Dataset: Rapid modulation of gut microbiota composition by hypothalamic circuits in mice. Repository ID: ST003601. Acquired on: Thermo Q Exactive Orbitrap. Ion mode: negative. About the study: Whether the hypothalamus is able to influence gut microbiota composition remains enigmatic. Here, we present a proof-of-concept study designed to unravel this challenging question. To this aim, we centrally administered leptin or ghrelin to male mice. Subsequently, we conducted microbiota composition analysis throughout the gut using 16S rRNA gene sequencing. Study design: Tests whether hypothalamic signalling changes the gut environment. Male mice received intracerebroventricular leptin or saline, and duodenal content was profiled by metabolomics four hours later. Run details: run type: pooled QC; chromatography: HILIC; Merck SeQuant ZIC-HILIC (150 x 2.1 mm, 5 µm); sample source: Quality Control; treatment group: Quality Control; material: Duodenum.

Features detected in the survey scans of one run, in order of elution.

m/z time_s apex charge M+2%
166.0101 169 1.3e5 - -
129.0335 169 8.3e4 - -
164.8371 169 4.8e4 - -
261.0072 172 7.7e5 - -
215.1041 172 7.4e5 - -
328.1879 172 7.2e5 1 -
443.1921 172 3.3e5 1 -
320.1173 172 2.8e5 1 -
401.1820 172 2.6e5 - -
175.0257 172 1.6e5 - -
174.0417 172 1.3e5 - -
287.0076 172 1.1e5 - -
335.0234 172 9.5e4 - -
229.0097 172 9.4e4 - -
487.2368 172 8.8e4 - -
100.9346 172 8.6e4 - -
162.8402 172 8.2e4 - -
254.0493 172 7.9e4 - -
322.1331 172 6.0e4 - -
228.0004 172 5.3e4 - -
115.9220 172 5.3e4 - -
121.0307 172 4.2e4 - -
217.0657 172 3.7e4 - -
378.1600 172 3.6e4 - -
336.1488 176 2.5e5 - -
509.2753 176 2.2e5 - -
210.0568 176 1.7e5 - -
429.1769 176 1.5e5 - -
90.9814 176 1.4e5 - -
146.0470 176 1.3e5 - -
160.8431 176 1.2e5 - -
427.1073 176 9.7e4 - -
348.0471 176 9.7e4 - -
151.9999 176 5.3e4 - -
152.9970 176 3.8e4 - -
278.1066 179 5.1e5 1 -
165.0236 179 2.8e5 - -
273.1088 179 1.7e5 - -
91.9908 179 1.6e5 - -
441.1762 179 1.5e5 - -
